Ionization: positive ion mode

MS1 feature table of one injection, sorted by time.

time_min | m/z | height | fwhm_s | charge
6.45 | 475.419 | 4.1e3 | 3 | -
6.45 | 998.553 | 4.1e3 | 1 | -
6.45 | 516.234 | 2.9e3 | 3 | -
6.45 | 366.174 | 2.8e3 | 2 | -
6.45 | 265.253 | 2.6e3 | 4 | -
6.45 | 419.251 | 3.4e3 | 5 | -
6.45 | 756.552 | 3.2e3 | 5 | -
6.45 | 252.643 | 3.0e3 | 3 | -
6.46 | 539.277 | 7.1e3 | 2 | 2
6.46 | 531.285 | 3.5e3 | 3 | 2
6.46 | 508.750 | 2.9e3 | 3 | -
6.46 | 478.276 | 2.1e4 | 3 | 2
6.46 | 512.317 | 5.6e3 | 3 | 2
6.46 | 757.922 | 2.8e3 | 3 | 2
6.46 | 309.630 | 2.6e3 | 3 | -
6.47 | 289.658 | 1.7e4 | 5 | 2
6.47 | 273.166 | 1.1e4 | 3 | 2
6.47 | 528.363 | 9.2e3 | 3 | 1
6.47 | 184.072 | 8.4e3 | 3 | -
6.47 | 761.588 | 7.6e3 | 33 | -
6.47 | 955.541 | 7.3e3 | 2 | 1
6.47 | 644.263 | 6.2e3 | 4 | -
6.47 | 331.126 | 5.4e3 | 5 | -
6.47 | 518.771 | 5.2e3 | 3 | -
6.47 | 810.597 | 4.9e3 | 24 | -
6.47 | 612.319 | 4.6e3 | 4 | 1
6.47 | 645.277 | 4.6e3 | 4 | 1
6.47 | 435.216 | 3.4e3 | 3 | -
6.47 | 801.997 | 3.2e3 | 2 | 2
6.47 | 470.287 | 2.6e3 | 2 | 2
6.47 | 524.007 | 1.7e4 | 2 | -
6.47 | 623.298 | 1.7e4 | 3 | 1
6.47 | 544.757 | 8.0e3 | 2 | -
6.47 | 590.329 | 7.8e3 | 3 | 1
6.47 | 644.258 | 6.3e3 | 3 | -
6.47 | 282.652 | 6.2e3 | 3 | -
6.47 | 372.346 | 6.2e3 | 3 | -
6.47 | 497.253 | 6.0e3 | 3 | 2
6.47 | 552.320 | 5.6e3 | 3 | 2
6.47 | 331.622 | 5.0e3 | 4 | 2
6.47 | 290.639 | 4.8e3 | 4 | 2
6.47 | 533.840 | 4.8e3 | 3 | -
6.47 | 373.871 | 4.6e3 | 3 | 3
6.47 | 628.288 | 4.5e3 | 3 | -
6.47 | 267.286 | 3.9e3 | 4 | -
6.47 | 770.963 | 3.1e3 | 2 | 2
6.47 | 583.813 | 3.1e3 | 3 | -
6.47 | 736.914 | 2.9e3 | 2 | -
6.47 | 717.942 | 2.9e3 | 2 | -
6.47 | 550.320 | 2.8e3 | 3 | 1
6.47 | 368.352 | 2.8e3 | 3 | -
6.48 | 457.270 | 1.6e4 | 2 | 2
6.48 | 474.228 | 9.7e3 | 4 | -
6.48 | 997.587 | 9.6e3 | 2 | 1
6.48 | 491.309 | 9.3e3 | 3 | 2
6.48 | 314.642 | 8.7e3 | 4 | 2
6.48 | 417.236 | 8.5e3 | 3 | 1
6.48 | 420.284 | 7.6e3 | 4 | -
6.48 | 913.523 | 5.7e3 | 3 | -
6.48 | 251.152 | 4.9e3 | 3 | -
6.48 | 240.099 | 4.3e3 | 2 | -
6.48 | 271.650 | 3.8e3 | 3 | -
6.48 | 508.285 | 3.7e3 | 3 | -
6.48 | 510.787 | 3.3e3 | 2 | 2
6.48 | 476.746 | 3.1e3 | 2 | -
6.48 | 477.777 | 3.0e3 | 3 | -
6.48 | 288.638 | 2.7e3 | 2 | -
6.48 | 602.295 | 2.6e3 | 3 | -
6.48 | 387.196 | 2.6e3 | 4 | -
6.48 | 456.219 | 1.3e4 | 4 | -
6.48 | 420.288 | 7.7e3 | 2 | -
6.48 | 257.601 | 7.0e3 | 3 | -
6.48 | 364.261 | 5.0e3 | 3 | -
6.48 | 482.587 | 2.8e3 | 2 | -
6.49 | 506.278 | 8.5e3 | 4 | 1
6.49 | 247.633 | 5.7e3 | 3 | -
6.49 | 448.340 | 5.5e3 | 4 | -
6.49 | 451.209 | 5.2e3 | 4 | -
6.49 | 435.224 | 3.5e3 | 5 | -
6.49 | 377.231 | 3.0e3 | 3 | 2
6.49 | 400.303 | 6.0e3 | 14 | 1
6.49 | 566.315 | 4.5e3 | 4 | -
6.49 | 752.516 | 3.9e3 | 11 | -
6.49 | 302.634 | 2.7e3 | 3 | -
6.49 | 271.158 | 2.6e3 | 3 | -
6.50 | 562.243 | 5.8e3 | 4 | -
6.50 | 530.322 | 5.4e3 | 3 | 1
6.50 | 564.302 | 3.0e3 | 3 | -
6.51 | 321.212 | 1.7e4 | 1 | -
6.51 | 198.940 | 1.4e4 | 1 | -
6.51 | 101.950 | 9.7e3 | 2 | -
6.51 | 151.035 | 9.3e3 | 11 | -
6.51 | 231.907 | 8.5e3 | 12 | -
6.51 | 280.096 | 6.9e3 | 2 | -
6.51 | 100.112 | 5.8e3 | 1 | -
6.51 | 216.952 | 4.0e3 | 2 | -
6.51 | 147.087 | 3.7e3 | 2 | -
6.52 | 167.012 | 1.2e4 | 33 | -
6.52 | 445.336 | 5.7e3 | 8 | -
6.52 | 548.373 | 3.1e3 | 3 | -
6.52 | 354.283 | 3.1e3 | 28 | -
6.52 | 594.351 | 3.0e3 | 2 | 1
6.52 | 572.368 | 1.5e4 | 3 | 1
6.52 | 305.664 | 3.4e3 | 3 | -
6.53 | 705.582 | 2.7e3 | 10 | -
6.53 | 300.991 | 9.5e3 | 4 | 1
6.53 | 363.319 | 6.1e3 | 3 | -
6.53 | 236.999 | 2.8e3 | 8 | -
6.54 | 184.003 | 8.4e3 | 24 | -
6.54 | 274.656 | 4.6e3 | 5 | -
6.54 | 421.229 | 2.8e3 | 4 | -
6.54 | 637.265 | 4.3e3 | 7 | -
6.54 | 451.196 | 3.5e3 | 2 | 1
6.54 | 365.133 | 2.7e3 | 3 | -
6.55 | 406.272 | 1.2e4 | 3 | 1
6.55 | 399.175 | 1.0e4 | 3 | -
6.55 | 126.989 | 3.6e3 | 25 | -
6.55 | 301.141 | 7.8e3 | 5 | 1
6.55 | 362.237 | 5.1e3 | 17 | -
6.55 | 414.359 | 3.2e3 | 3 | -
6.55 | 468.308 | 3.1e3 | 5 | -
6.55 | 790.554 | 3.1e3 | 44 | 1
6.56 | 125.085 | 5.3e3 | 8 | -
6.56 | 508.303 | 4.2e3 | 3 | -
6.56 | 371.098 | 3.9e3 | 3 | -
6.56 | 355.068 | 3.6e3 | 3 | -
6.56 | 451.189 | 3.2e3 | 4 | 1
6.56 | 319.136 | 3.5e3 | 7 | -
6.56 | 283.223 | 3.4e3 | 4 | -
6.57 | 342.336 | 8.8e3 | 3 | -
6.57 | 437.191 | 3.5e3 | 9 | -
6.58 | 282.903 | 3.5e3 | 11 | -
6.58 | 478.326 | 3.3e3 | 8 | -
6.59 | 326.378 | 4.9e3 | 3 | 1
6.59 | 365.138 | 2.7e3 | 6 | 1
6.59 | 129.979 | 2.6e3 | 42 | -
6.60 | 413.264 | 3.1e3 | 7 | -
6.61 | 466.323 | 1.0e4 | 4 | 1
6.61 | 239.966 | 6.5e3 | 15 | -
6.61 | 256.954 | 2.7e3 | 10 | -
6.61 | 824.533 | 3.4e3 | 3 | 1
6.61 | 124.957 | 2.6e3 | 7 | -
6.62 | 251.636 | 1.6e4 | 5 | 2
6.62 | 486.293 | 1.6e4 | 4 | 1
6.62 | 459.218 | 1.4e4 | 4 | 1
6.62 | 506.328 | 9.6e3 | 2 | 1
6.62 | 243.644 | 2.6e3 | 4 | 2
6.62 | 502.261 | 9.9e3 | 3 | 1
6.62 | 440.408 | 7.4e3 | 3 | 1
6.62 | 464.534 | 5.4e3 | 3 | -
6.62 | 292.300 | 2.9e3 | 5 | -
6.63 | 414.356 | 1.6e4 | 3 | 1
6.63 | 273.667 | 1.4e4 | 3 | -
6.63 | 530.359 | 6.1e3 | 3 | 1
6.63 | 482.237 | 3.1e3 | 4 | -
6.64 | 293.663 | 1.5e4 | 3 | 2
6.64 | 340.356 | 6.1e3 | 3 | -
6.64 | 380.349 | 6.1e3 | 3 | 1
6.64 | 361.372 | 2.6e3 | 3 | -
6.64 | 780.503 | 6.1e3 | 2 | 1
6.64 | 570.351 | 5.6e3 | 3 | 1
6.64 | 272.933 | 5.0e3 | 26 | -
6.64 | 445.333 | 3.5e3 | 19 | -
6.64 | 632.321 | 2.6e3 | 3 | -
6.65 | 402.395 | 3.3e3 | 3 | 1
6.65 | 253.633 | 5.9e3 | 3 | -
6.65 | 490.287 | 5.2e3 | 3 | -
6.65 | 402.388 | 3.6e3 | 3 | 1
6.65 | 236.999 | 2.9e3 | 6 | -
6.66 | 343.288 | 4.4e3 | 16 | -
6.67 | 736.480 | 7.7e3 | 4 | 1
6.67 | 314.342 | 5.7e3 | 3 | 1
6.67 | 309.279 | 3.9e3 | 3 | -
6.67 | 737.480 | 3.4e3 | 3 | -
6.67 | 160.986 | 3.0e3 | 26 | -
6.67 | 341.266 | 2.8e3 | 7 | -
6.67 | 297.241 | 3.2e3 | 5 | -
6.67 | 611.296 | 3.0e3 | 2 | 1
6.68 | 594.308 | 9.4e3 | 3 | 1
6.68 | 510.585 | 7.0e3 | 2 | -
6.68 | 283.661 | 6.6e3 | 3 | -
6.68 | 316.631 | 4.5e3 | 3 | -
6.68 | 492.346 | 2.7e3 | 3 | -
6.68 | 766.524 | 3.1e3 | 3 | 1
6.69 | 692.457 | 7.4e3 | 4 | 1
6.70 | 389.221 | 5.9e3 | 3 | 1
6.70 | 722.503 | 4.2e3 | 5 | 1
6.70 | 366.320 | 3.4e3 | 3 | -
6.70 | 282.907 | 3.3e3 | 2 | -
6.70 | 330.245 | 6.1e3 | 4 | 1
6.70 | 327.577 | 5.3e3 | 2 | -
6.70 | 345.195 | 5.2e3 | 3 | 1
6.70 | 394.349 | 5.0e3 | 3 | 1
6.70 | 150.100 | 4.2e3 | 5 | -
6.71 | 151.096 | 1.2e4 | 3 | 1
6.71 | 343.223 | 9.9e3 | 3 | 1
6.71 | 360.362 | 7.1e3 | 3 | -
6.71 | 267.250 | 3.1e3 | 3 | -
6.71 | 311.277 | 2.8e3 | 3 | -
6.72 | 172.112 | 3.8e3 | 3 | -
